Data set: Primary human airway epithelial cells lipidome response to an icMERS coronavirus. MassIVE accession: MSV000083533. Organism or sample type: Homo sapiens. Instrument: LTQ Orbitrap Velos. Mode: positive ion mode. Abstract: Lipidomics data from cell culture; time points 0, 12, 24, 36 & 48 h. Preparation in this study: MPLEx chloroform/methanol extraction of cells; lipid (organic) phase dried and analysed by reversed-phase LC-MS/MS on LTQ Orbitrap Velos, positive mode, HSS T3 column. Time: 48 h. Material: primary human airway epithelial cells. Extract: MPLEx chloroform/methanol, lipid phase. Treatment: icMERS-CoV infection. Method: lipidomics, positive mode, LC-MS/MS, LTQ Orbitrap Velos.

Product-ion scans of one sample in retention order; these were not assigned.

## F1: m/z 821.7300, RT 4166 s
peak_mz;Height
521.6241;0.577
522.5695;1.000
523.4406;0.034
547.6240;0.056
548.6348;0.086
549.6173;0.358
550.5964;0.746
551.5936;0.150
552.6135;0.114
575.6367;0.262
576.6282;0.642
578.6226;0.031
603.6396;0.085
604.6541;0.268
803.9695;0.042
804.8546;0.418

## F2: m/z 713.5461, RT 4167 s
peak_mz;Height
197.0017;0.689
345.2930;0.100
461.4487;0.094
503.4951;0.114
517.6061;0.162
529.5031;0.089
567.7920;0.171
580.6224;0.145
581.7067;0.344
582.6886;0.102
592.7388;0.120
593.7480;0.086
617.5762;0.086
631.5369;0.170
653.7493;0.079
655.7504;0.161
656.7197;0.075
657.7017;0.077
681.6787;0.287
694.8507;0.228
695.7374;1.000
696.7834;0.140

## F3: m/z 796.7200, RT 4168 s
peak_mz;Height
495.5579;0.222
496.5190;0.604
497.4947;0.555
521.5515;0.093
522.5689;0.308
523.5509;0.430
524.5604;0.250
525.5477;0.276
549.5801;0.211
550.5697;0.729
551.5615;1.000
577.6635;0.041
578.6221;0.196
579.5907;0.292
778.8850;0.045
779.8252;0.254

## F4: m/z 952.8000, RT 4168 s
peak_mz;Height
493.4750;0.257
494.4077;0.274
495.5219;0.164
510.5043;0.152
553.8583;0.361
554.8076;0.305
603.6279;0.356
604.6459;0.407
605.7024;0.303
621.5216;0.280
669.6893;0.152
765.8535;0.234
793.7877;0.177
845.7042;0.362
863.7595;0.171
875.7130;0.326
892.9191;0.150
905.6528;0.282
916.6664;0.223
934.1594;0.219
935.0214;1.000
935.9780;0.276

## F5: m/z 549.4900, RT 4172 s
peak_mz;Height
121.0409;0.092
123.0421;0.106
135.0665;0.166
137.1634;0.112
149.0896;0.095
151.0807;0.079
211.1820;0.471
219.2061;0.117
237.2102;0.443
238.2003;0.072
239.2085;0.220
247.2158;0.201
264.2955;0.264
265.2337;1.000
285.2800;0.179
293.2930;0.078
311.3048;0.071
313.3011;0.412
321.2699;0.181
475.5550;0.164
530.5754;0.288
531.5945;0.359

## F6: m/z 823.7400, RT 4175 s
peak_mz;Height
521.5585;0.147
522.5765;0.609
523.5535;1.000
524.5431;0.723
525.5741;0.046
548.5941;0.078
549.5880;0.256
550.5682;0.558
551.5798;0.797
552.5950;0.659
575.6486;0.050
576.6016;0.267
577.6246;0.586
578.6067;0.559
579.6100;0.062
580.6799;0.049
604.6444;0.086
605.6466;0.186
606.6418;0.241
767.6971;0.062
805.9431;0.090
806.8271;0.611

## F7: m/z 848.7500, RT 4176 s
peak_mz;Height
547.6016;0.188
548.5970;0.604
549.5857;0.626
550.6302;0.038
551.6095;0.041
574.7233;0.031
575.6451;0.261
576.6471;0.835
577.6108;1.000
578.5659;0.059
579.5892;0.046
603.6813;0.057
604.6561;0.058
605.6683;0.086
831.0510;0.053
831.8741;0.473

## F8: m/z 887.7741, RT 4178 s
peak_mz;Height
575.7921;0.091
576.6176;0.135
577.7101;0.087
587.6167;0.118
588.7273;0.121
589.6555;0.086
590.7284;0.151
601.7841;0.073
603.7134;0.104
605.7819;0.079
607.6530;0.087
618.8241;0.091
702.8719;0.110
828.0834;0.213
845.0992;0.077
846.2617;0.092
851.8319;0.128
852.9729;0.137
857.2045;0.080
869.0494;0.194
869.9944;0.904
870.8782;1.000

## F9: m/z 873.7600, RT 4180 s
peak_mz;Height
547.5958;0.042
548.5696;0.098
549.5696;0.093
550.5782;0.109
551.5847;0.048
572.6069;0.038
573.6274;0.439
574.5953;0.826
575.6074;0.325
576.5787;0.562
577.6212;0.070
578.5900;0.043
600.6523;0.049
601.6388;0.275
602.6333;0.590
603.6443;0.343
604.6387;0.585
605.6191;0.052
688.7151;0.061
838.8781;0.116
856.0942;0.137
856.8732;1.000

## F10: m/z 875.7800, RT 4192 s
peak_mz;Height
548.5930;0.030
549.5838;0.043
550.6498;0.033
573.6556;0.051
574.5895;0.199
575.6085;0.499
576.6050;0.636
577.6098;0.569
578.6199;0.356
591.7018;0.073
601.6359;0.072
602.6696;0.222
603.6216;0.403
604.6100;0.416
605.6191;0.054
606.7318;0.039
619.6959;0.049
840.8676;0.138
858.8190;1.000

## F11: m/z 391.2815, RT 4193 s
peak_mz;Height
113.0879;0.295
149.0507;0.828
167.0253;0.201
261.0300;0.200
279.2387;1.000
373.4067;0.054

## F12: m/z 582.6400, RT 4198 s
peak_mz;Height
563.8847;1.000
564.8271;0.094

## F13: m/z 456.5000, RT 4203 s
peak_mz;Height
300.3238;0.283
301.3273;1.000
302.3305;0.842
330.3618;0.053

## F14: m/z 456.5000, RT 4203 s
peak_mz;Height
211.1656;0.042
283.2912;0.061
312.3121;0.034
313.1062;0.035
325.7215;0.058
336.2651;0.095
358.7540;0.075
372.3846;0.071
380.3615;0.045
392.4843;0.041
396.2917;0.293
397.3145;0.101
398.2517;0.106
412.3303;0.042
413.2144;0.097
414.2864;0.084
420.4601;0.043
421.5035;0.074
428.6664;0.036
438.4547;1.000
439.5046;0.157
447.6565;0.097

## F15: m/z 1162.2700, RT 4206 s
peak_mz;Height
268.2984;0.036
296.3292;0.058
297.3324;0.050
324.3602;0.058
325.3636;0.056
563.6284;0.063
564.6313;0.032
580.6357;0.474
581.6387;1.000
582.6420;0.468

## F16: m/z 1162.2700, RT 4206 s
peak_mz;Height
580.8684;0.531
581.7845;1.000
582.7256;0.473

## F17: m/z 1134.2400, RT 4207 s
peak_mz;Height
296.3275;0.038
552.6041;0.532
553.6074;1.000
554.6105;0.415
580.6352;0.461
581.6382;0.940
582.6412;0.497

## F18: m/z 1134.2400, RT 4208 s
peak_mz;Height
552.7235;0.497
553.7029;0.903
554.6899;0.460
580.7529;0.492
581.7672;1.000
582.7505;0.573

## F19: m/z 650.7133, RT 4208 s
peak_mz;Height
153.1204;0.038
295.3014;0.240
323.3290;0.257
328.3920;0.068
368.4007;0.097
370.4001;0.204
632.2029;0.059
632.9737;0.283
633.7773;1.000

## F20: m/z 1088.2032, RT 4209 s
peak_mz;Height
477.3865;0.215
484.3977;0.681
501.3478;0.233
502.3767;0.207
505.9933;0.176
524.6056;0.164
526.4623;0.309
527.3119;0.369
528.4564;0.271
536.6895;0.156
824.9229;0.179
833.0853;0.217
835.6282;0.259
1006.9485;0.162
1028.0571;0.235
1029.1014;0.304
1044.3185;0.158
1053.1395;0.162
1054.0182;0.186
1058.1030;0.185
1070.2632;1.000
1071.1703;0.505

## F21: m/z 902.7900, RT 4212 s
peak_mz;Height
575.6516;0.078
576.6410;0.105
577.6050;0.127
578.6787;0.152
579.7195;0.105
595.5170;0.106
597.5339;0.299
601.6455;0.191
602.5963;0.280
603.6085;0.588
604.5826;0.225
605.6909;0.259
619.6854;0.068
621.5616;0.582
623.5822;0.593
625.6549;0.115
631.7168;0.083
649.6346;0.292
867.8574;0.122
884.3185;0.068
885.1311;0.317
885.9102;1.000

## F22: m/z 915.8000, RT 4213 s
peak_mz;Height
601.7023;0.099
603.6851;0.134
604.8038;0.084
605.7321;0.093
615.6890;0.234
616.6575;0.148
618.6980;0.110
632.9020;0.176
633.6718;0.455
634.6799;0.143
635.7750;0.131
647.6670;0.087
659.7637;0.130
660.6667;0.074
855.9758;0.220
857.9156;0.098
879.8710;0.087
880.7706;0.216
887.0569;0.079
897.1138;0.298
897.9827;1.000
898.8717;0.900

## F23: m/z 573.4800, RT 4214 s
peak_mz;Height
133.0562;0.065
135.1384;0.072
161.1501;0.106
217.2421;0.219
235.1674;0.189
237.1392;0.071
247.2009;0.122
265.1901;0.403
285.3178;0.160
291.2305;0.129
309.2406;0.105
311.2617;0.337
313.2828;0.148
319.2874;0.093
321.3764;0.160
337.2838;0.234
339.2774;1.000
481.5209;0.083
499.5271;0.211
517.5585;0.098
554.6278;0.137
555.5897;0.339

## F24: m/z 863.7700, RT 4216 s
peak_mz;Height
525.5303;0.173
543.5850;0.114
553.5734;0.115
561.5757;0.114
562.6783;0.460
563.5615;0.716
564.5918;0.739
565.6562;0.379
566.6536;0.215
576.5500;0.271
577.5755;0.686
578.6048;0.597
589.6444;0.221
590.6164;0.427
591.6227;0.528
592.6407;0.565
604.6002;0.189
605.5892;0.250
606.6306;0.177
828.9404;0.131
846.0686;0.303
846.8785;1.000

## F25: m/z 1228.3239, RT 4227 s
peak_mz;Height
595.5419;0.049
607.0701;0.033
614.7219;0.033
616.5957;1.000
617.6774;0.272
622.5386;0.287
623.6352;0.191
624.6329;0.053
625.6595;0.081
636.6772;0.050
637.6846;0.042
640.4794;0.033
644.6216;0.050
650.6415;0.725
651.6139;0.716
652.5991;0.115
653.6044;0.037
666.6034;0.037
667.7494;0.039
668.5812;0.050
1210.5198;0.090
1211.2742;0.073

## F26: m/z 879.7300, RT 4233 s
peak_mz;Height
571.5856;0.052
575.6106;0.099
577.6157;0.062
578.6050;0.071
579.6161;0.081
580.6239;0.057
597.5671;1.000
598.6008;0.059
599.6123;0.131
603.7144;0.054
605.8956;0.033
606.7770;0.041
607.6360;0.036
623.5896;0.148
625.6331;0.410
862.8860;0.070

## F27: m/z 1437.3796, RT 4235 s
peak_mz;Height
570.9960;0.191
811.8534;0.258
827.6465;0.169
845.6781;0.153
849.6180;0.603
850.8174;0.361
851.7769;0.512
853.9088;0.229
863.6689;0.397
875.1224;0.245
877.7092;0.493
879.8973;0.183
881.0304;0.166
1024.3304;0.431
1097.0414;0.153
1197.7042;0.220
1235.2467;0.175
1374.6736;0.155
1378.4722;0.208
1406.2981;0.190
1420.3585;1.000
1421.6088;0.173

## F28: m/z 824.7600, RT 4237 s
peak_mz;Height
522.6842;0.045
523.5674;0.213
524.6044;0.553
525.5827;0.514
549.5819;0.211
550.6013;0.730
551.6049;1.000
552.6136;0.579
553.5986;0.624
577.6326;0.095
578.6549;0.366
579.6483;0.542
580.6654;0.030
581.6125;0.030
807.7726;0.212

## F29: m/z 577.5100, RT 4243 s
peak_mz;Height
121.0733;0.062
123.0896;0.078
135.1555;0.114
137.0970;0.073
149.1465;0.098
151.1194;0.076
219.2366;0.059
237.2434;0.192
238.2314;0.094
239.2275;0.440
247.2538;0.263
265.2680;1.000
266.2681;0.124
308.3629;0.065
313.2993;0.347
314.2799;0.151
320.3033;0.088
321.3055;0.237
339.3210;0.290
340.3169;0.444
341.3967;0.202
503.5653;0.114

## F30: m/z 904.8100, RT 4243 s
peak_mz;Height
95.0852;0.318
96.9475;0.156
119.9665;0.193
249.0044;0.218
265.2499;0.304
266.2537;0.301
310.1549;0.156
315.8645;0.182
394.8070;0.162
525.9683;0.173
572.9615;0.163
578.5279;0.232
601.5157;0.426
602.5157;0.266
603.5221;0.737
604.5276;1.000
605.5329;0.945
606.5381;0.478
623.4960;0.422
702.2153;0.174
731.1324;0.188
854.4006;0.167
